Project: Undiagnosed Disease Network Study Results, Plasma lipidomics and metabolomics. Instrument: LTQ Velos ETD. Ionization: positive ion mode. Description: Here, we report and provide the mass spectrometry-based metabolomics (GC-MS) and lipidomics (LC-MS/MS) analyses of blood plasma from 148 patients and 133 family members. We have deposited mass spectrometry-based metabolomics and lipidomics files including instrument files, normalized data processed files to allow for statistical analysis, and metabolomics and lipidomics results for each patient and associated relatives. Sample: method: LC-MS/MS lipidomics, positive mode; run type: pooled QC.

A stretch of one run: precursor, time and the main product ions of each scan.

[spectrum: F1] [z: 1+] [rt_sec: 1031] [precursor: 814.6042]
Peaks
(146.982,390);
(184.073,313);
(513.237,33);
(609.485,177);
(631.468,999);
(755.461,151);
(814.602,45)

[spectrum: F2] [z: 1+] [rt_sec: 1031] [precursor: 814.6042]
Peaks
(631.470,110);
(755.464,999);
(756.578,654)

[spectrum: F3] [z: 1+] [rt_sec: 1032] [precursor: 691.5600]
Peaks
(184.098,999);
(185.020,277);
(186.040,75);
(566.619,58);
(567.624,45);
(592.554,41);
(593.636,43);
(672.629,77);
(673.609,103)

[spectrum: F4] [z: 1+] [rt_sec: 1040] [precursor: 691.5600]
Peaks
(125.000,32);
(184.073,999);
(185.077,269);
(186.078,109);
(567.492,55);
(571.551,41)

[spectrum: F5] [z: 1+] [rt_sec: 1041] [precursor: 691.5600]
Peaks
(184.067,999);
(185.076,298);
(186.030,98);
(566.591,36);
(567.581,47);
(592.626,57);
(593.682,100);
(672.747,54);
(673.674,169)

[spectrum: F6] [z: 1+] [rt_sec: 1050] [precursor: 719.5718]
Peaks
(184.082,999);
(595.542,146);
(701.625,170)

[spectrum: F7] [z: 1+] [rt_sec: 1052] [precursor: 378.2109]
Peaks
(97.127,329);
(99.042,501);
(101.103,351);
(113.121,352);
(123.137,277);
(125.141,110);
(131.176,125);
(141.150,247);
(155.182,135);
(157.182,449);
(159.119,137);
(195.251,148);
(203.257,128);
(231.099,110);
(248.169,366);
(318.185,318);
(320.283,119);
(332.314,231);
(343.240,283);
(359.393,354);
(360.407,999);
(361.256,942)

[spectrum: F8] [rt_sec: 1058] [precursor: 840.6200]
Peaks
(500.489,35);
(502.367,160);
(657.547,156);
(780.693,145);
(781.694,272);
(782.715,999);
(804.659,85);
(805.712,63);
(822.782,72);
(823.664,35)

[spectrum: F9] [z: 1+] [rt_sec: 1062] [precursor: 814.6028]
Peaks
(125.000,34);
(138.060,41);
(159.173,35);
(184.073,999);
(213.848,36);
(263.313,42);
(388.657,31);
(442.471,32);
(454.927,44);
(502.328,437);
(503.331,129);
(504.340,61);
(524.315,74);
(591.589,37);
(615.460,36);
(814.599,240)

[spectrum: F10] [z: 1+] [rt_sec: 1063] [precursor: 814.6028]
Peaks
(502.404,131);
(503.582,53);
(672.706,46);
(673.786,258);
(674.751,56);
(754.780,46);
(755.697,57);
(756.701,999);
(796.883,41);
(797.804,39)

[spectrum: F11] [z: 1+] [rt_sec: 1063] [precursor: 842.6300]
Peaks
(437.331,40);
(464.417,50);
(502.466,146);
(503.462,32);
(504.616,31);
(600.309,81);
(606.720,36);
(658.688,38);
(659.574,103);
(730.745,34);
(771.656,51);
(779.631,39);
(782.704,106);
(783.701,240);
(784.697,334);
(804.670,999);
(805.718,245);
(806.671,104);
(807.715,42);
(813.653,35);
(824.777,126);
(825.683,99)

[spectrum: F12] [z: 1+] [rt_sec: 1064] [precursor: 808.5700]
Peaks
(184.025,999);
(185.043,150);
(623.554,33);
(624.586,62);
(747.667,119);
(748.587,606);
(749.562,119)

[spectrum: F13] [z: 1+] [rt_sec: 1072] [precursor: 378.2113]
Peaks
(99.019,469);
(101.094,313);
(109.092,157);
(110.117,98);
(115.089,349);
(123.114,222);
(139.139,151);
(141.135,310);
(151.188,95);
(157.021,533);
(191.156,131);
(195.209,201);
(231.166,129);
(248.178,317);
(289.167,110);
(290.308,134);
(318.140,273);
(327.325,112);
(342.291,216);
(343.222,439);
(360.352,859);
(361.229,999)

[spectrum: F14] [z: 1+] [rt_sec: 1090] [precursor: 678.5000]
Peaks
(95.085,40);
(109.101,32);
(121.101,45);
(133.086,52);
(184.073,409);
(291.230,33);
(311.295,35);
(535.468,94);
(536.476,114);
(537.477,999);
(554.492,36);
(678.492,76)

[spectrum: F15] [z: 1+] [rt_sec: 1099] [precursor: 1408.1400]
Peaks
(703.749,878);
(704.642,999);
(705.578,206);
(717.674,35);
(718.695,43);
(886.229,62);
(886.984,643);
(887.772,643);
(888.670,182)

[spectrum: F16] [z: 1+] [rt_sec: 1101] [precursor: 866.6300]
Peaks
(806.908,32);
(807.666,178);
(808.727,999);
(828.663,91);
(829.876,50);
(848.110,40);
(848.913,125)

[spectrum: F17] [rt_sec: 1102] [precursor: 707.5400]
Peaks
(184.104,999);
(185.094,183);
(186.099,124);
(688.715,34)

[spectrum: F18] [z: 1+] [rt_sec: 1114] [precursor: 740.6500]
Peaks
(184.078,999);
(185.046,202);
(186.122,58);
(599.586,34);
(710.851,85);
(721.836,52);
(722.766,104);
(740.654,33)

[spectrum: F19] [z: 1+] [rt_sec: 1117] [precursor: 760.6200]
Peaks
(146.982,108);
(184.073,770);
(185.077,166);
(186.077,61);
(577.563,999);
(701.555,501);
(760.631,40)

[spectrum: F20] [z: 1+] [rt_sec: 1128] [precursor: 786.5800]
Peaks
(184.073,999);
(185.077,390);
(186.077,341);
(187.081,62);
(645.484,40)

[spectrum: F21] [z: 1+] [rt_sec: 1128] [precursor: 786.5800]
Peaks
(184.016,999);
(185.052,425);
(186.070,352);
(187.036,85);
(645.542,171);
(743.551,217)

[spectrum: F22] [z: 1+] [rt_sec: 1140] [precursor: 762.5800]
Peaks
(184.073,999);
(185.077,421);
(186.077,460);
(187.081,94)

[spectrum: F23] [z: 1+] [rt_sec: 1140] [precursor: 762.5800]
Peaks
(184.077,999);
(185.057,457);
(186.051,479);
(187.098,96)

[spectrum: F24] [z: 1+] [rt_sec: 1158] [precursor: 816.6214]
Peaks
(184.102,999);
(502.505,79);
(503.559,57);
(504.461,217);
(505.488,104);
(526.497,88);
(550.445,154);
(674.941,345);
(675.680,326);
(676.700,34);
(757.742,75);
(758.759,185)

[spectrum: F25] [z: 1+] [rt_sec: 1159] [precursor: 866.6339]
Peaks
(502.377,360);
(504.551,121);
(584.426,138);
(586.445,33);
(781.796,195);
(784.657,40);
(806.655,598);
(807.786,95);
(808.712,999);
(835.963,31);
(848.643,30);
(849.842,31)

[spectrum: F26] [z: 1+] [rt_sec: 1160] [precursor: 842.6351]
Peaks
(146.981,411);
(184.073,736);
(234.118,39);
(284.798,39);
(406.335,39);
(455.289,42);
(582.487,51);
(634.876,33);
(637.520,167);
(659.499,999);
(670.667,52);
(707.416,40);
(783.483,52)

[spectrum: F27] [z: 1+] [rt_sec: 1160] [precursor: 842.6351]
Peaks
(659.615,121);
(783.538,999);
(784.724,386)

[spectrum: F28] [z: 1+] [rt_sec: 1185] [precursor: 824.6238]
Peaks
(125.000,47);
(162.955,165);
(164.954,97);
(184.073,999);
(185.077,189);
(186.077,86);
(198.088,196);
(261.881,47);
(564.231,44);
(643.616,39);
(765.464,148)

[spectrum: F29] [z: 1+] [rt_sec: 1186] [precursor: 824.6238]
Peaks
(184.098,34);
(641.563,65);
(764.593,101);
(765.526,999);
(766.599,189);
(807.115,47)

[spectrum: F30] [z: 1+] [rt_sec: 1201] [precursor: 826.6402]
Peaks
(184.136,318);
(307.316,57);
(462.442,85);
(463.507,114);
(464.462,162);
(508.123,55);
(525.477,49);
(536.456,50);
(641.870,90);
(643.729,49);
(761.005,55);
(765.502,77);
(767.499,999);
(768.678,732);
(781.761,59);
(790.791,119);
(791.680,59);
(794.696,70);
(795.718,75);
(808.028,48);
(808.902,116);
(809.815,79)

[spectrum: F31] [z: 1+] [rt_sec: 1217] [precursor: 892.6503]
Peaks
(490.412,40);
(761.806,119);
(832.784,45);
(833.643,104);
(834.694,999);
(874.738,39)

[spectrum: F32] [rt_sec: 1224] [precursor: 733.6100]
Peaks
(184.073,999);
(185.077,235);
(186.077,115)

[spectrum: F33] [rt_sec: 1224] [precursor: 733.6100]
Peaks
(184.081,999);
(185.074,283);
(186.106,120);
(715.814,167)

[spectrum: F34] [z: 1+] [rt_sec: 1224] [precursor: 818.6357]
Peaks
(184.051,174);
(689.899,50);
(758.751,53);
(759.634,312);
(760.765,999)

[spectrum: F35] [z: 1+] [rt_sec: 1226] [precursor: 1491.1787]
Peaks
(731.698,498);
(760.727,745);
(774.699,82);
(943.760,999)

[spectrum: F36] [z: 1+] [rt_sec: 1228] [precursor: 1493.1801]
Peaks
(731.697,371);
(732.721,554);
(733.793,167);
(746.907,32);
(760.726,513);
(761.691,686);
(762.705,332);
(774.759,46);
(775.829,76);
(776.865,38);
(943.764,555);
(944.804,999);
(945.789,551)

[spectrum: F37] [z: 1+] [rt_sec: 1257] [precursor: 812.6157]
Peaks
(184.053,999);
(185.050,73);
(628.580,97);
(751.630,114);
(752.614,510);
(753.687,46)

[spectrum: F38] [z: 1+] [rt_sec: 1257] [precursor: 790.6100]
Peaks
(184.073,999);
(185.077,386);
(186.077,364);
(187.081,79)

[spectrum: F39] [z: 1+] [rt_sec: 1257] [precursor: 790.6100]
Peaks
(184.047,999);
(185.069,408);
(186.064,386);
(187.149,67)

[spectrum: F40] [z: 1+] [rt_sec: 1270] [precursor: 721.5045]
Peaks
(100.862,37);
(125.994,32);
(184.073,999);
(185.077,130);
(280.300,112);
(281.299,42);
(335.115,38);
(340.757,37);
(455.783,38);
(463.763,41);
(485.335,39);
(509.608,42);
(593.478,40);
(703.169,36)

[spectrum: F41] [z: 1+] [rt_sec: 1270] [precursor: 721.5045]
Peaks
(184.061,999);
(185.078,243);
(186.183,108);
(418.371,52);
(480.499,54);
(481.562,55);
(493.385,71);
(503.360,72);
(547.308,58);
(567.655,74);
(575.441,167);
(576.531,52);
(578.527,67);
(591.503,58);
(596.798,139);
(597.844,316);
(649.548,53);
(661.656,101);
(678.534,70);
(691.891,51);
(703.808,185);
(704.624,67)

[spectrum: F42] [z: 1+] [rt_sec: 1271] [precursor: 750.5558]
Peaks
(146.982,151);
(184.073,999);
(185.076,214);
(186.077,66);
(387.287,36);
(604.534,30);
(625.514,32);
(626.520,47)

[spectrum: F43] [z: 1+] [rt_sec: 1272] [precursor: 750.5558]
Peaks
(184.032,862);
(185.034,164);
(364.348,131);
(387.330,52);
(390.361,134);
(392.351,95);
(603.667,31);
(609.638,45);
(625.606,999);
(626.588,652);
(663.429,84);
(706.560,44);
(707.625,78);
(732.764,80)

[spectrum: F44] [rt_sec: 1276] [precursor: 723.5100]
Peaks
(118.150,63);
(120.966,188);
(146.982,245);
(175.058,55);
(184.073,716);
(185.077,230);
(186.077,318);
(357.266,56);
(407.241,65);
(418.010,65);
(420.405,60);
(446.793,65);
(495.235,132);
(511.008,60);
(598.546,77);
(599.494,99);
(599.564,76);
(603.533,684);
(625.515,999);
(630.475,68);
(656.618,62)

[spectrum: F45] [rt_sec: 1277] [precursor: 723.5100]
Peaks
(184.038,98);
(185.138,45);
(186.082,41);
(598.697,101);
(599.617,215);
(603.688,110);
(625.630,999);
(663.547,147);
(664.544,225);
(705.594,127);
(706.601,71)

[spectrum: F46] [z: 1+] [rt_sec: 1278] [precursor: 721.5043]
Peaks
(184.073,999);
(185.076,280);
(186.077,138)

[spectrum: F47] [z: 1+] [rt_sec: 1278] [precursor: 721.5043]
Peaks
(184.089,999);
(185.045,315);
(186.179,172);
(479.544,46);
(480.389,60);
(597.656,35)

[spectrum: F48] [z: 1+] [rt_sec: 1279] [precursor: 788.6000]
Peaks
(184.030,999);
(185.006,171)

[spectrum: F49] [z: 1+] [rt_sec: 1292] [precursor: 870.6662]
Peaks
(490.438,53);
(810.532,50);
(811.642,201);
(812.681,999)

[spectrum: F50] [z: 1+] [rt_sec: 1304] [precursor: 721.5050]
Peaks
(184.065,999);
(185.106,85);
(597.616,103);
(661.564,70);
(663.492,39);
(675.637,34);
(702.806,50);
(703.653,100)

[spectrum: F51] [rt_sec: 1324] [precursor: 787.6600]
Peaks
(184.086,999);
(185.021,185);
(186.098,81);
(768.717,35);
(769.693,107)

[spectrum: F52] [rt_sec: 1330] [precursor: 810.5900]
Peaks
(146.982,810);
(184.073,147);
(467.252,40);
(605.549,440);
(627.531,999);
(751.523,595);
(810.598,358)

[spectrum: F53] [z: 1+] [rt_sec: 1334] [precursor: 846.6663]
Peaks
(184.127,59);
(530.577,56);
(663.661,70);
(786.853,104);
(787.689,620);
(788.682,999);
(816.455,208);
(828.916,44);
(833.735,31)

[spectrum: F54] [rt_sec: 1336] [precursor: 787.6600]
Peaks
(184.050,999);
(185.046,209);
(186.041,50);
(768.713,78);
(769.744,133)

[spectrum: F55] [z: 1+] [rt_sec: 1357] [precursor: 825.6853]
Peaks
(184.053,999);
(185.081,58);
(765.742,181);
(766.680,229);
(795.589,61);
(796.425,66);
(807.810,143)

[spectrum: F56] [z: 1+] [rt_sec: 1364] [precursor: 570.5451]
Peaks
(121.082,41);
(123.112,58);
(135.110,103);
(149.103,56);
(158.161,36);
(225.214,494);
(253.308,31);
(271.269,105);
(272.301,999);
(299.277,467);
(327.343,32);
(328.356,212);
(496.564,88);
(553.551,45)

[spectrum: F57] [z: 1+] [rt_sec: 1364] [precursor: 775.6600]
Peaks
(184.058,999);
(185.047,171);
(186.047,31);
(756.777,176);
(757.789,71)

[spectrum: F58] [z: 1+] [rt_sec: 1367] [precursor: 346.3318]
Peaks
(81.114,104);
(93.124,46);
(95.109,105);
(97.120,83);
(98.131,37);
(99.130,50);
(107.108,43);
(111.149,47);
(112.126,35);
(122.124,33);
(135.134,234);
(139.102,50);
(149.178,114);
(158.196,39);
(163.196,60);
(254.295,582);
(272.323,999);
(328.332,66)

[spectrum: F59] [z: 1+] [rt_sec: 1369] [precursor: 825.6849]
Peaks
(184.042,999);
(765.644,113);
(766.631,242);
(796.330,41);
(807.744,245)

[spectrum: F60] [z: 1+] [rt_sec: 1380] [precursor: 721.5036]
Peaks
(184.043,280);
(283.171,143);
(463.354,112);
(465.443,194);
(477.296,125);
(491.355,110);
(533.416,164);
(549.461,104);
(591.438,213);
(597.620,328);
(633.616,156);
(647.455,175);
(661.398,755);
(663.473,188);
(675.643,117);
(677.401,132);
(685.640,186);
(686.660,175);
(694.750,213);
(702.541,230);
(703.582,999);
(704.574,350)

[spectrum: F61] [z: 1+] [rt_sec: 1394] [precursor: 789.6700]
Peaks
(184.098,999);
(185.032,170);
(770.782,160);
(771.790,75)

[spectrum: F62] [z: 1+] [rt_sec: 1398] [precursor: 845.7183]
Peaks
(104.106,52);
(184.073,999);
(185.077,107);
(186.078,49);
(264.268,65);
(400.093,32);
(492.290,35);
(520.830,46);
(521.329,105);
(521.828,83);
(612.614,44);
(613.616,37);
(637.360,36);
(808.074,30)

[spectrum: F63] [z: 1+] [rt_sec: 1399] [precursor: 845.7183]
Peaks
(184.079,163);
(520.924,80);
(530.383,165);
(607.259,134);
(612.712,108);
(630.639,225);
(631.768,141);
(637.545,49);
(656.912,50);
(662.364,120);
(754.103,51);
(786.657,100);
(807.098,139);
(807.798,45);
(809.684,66);
(810.592,47);
(813.679,59);
(815.928,314);
(816.737,277);
(827.600,357);
(836.468,999);
(837.197,307)
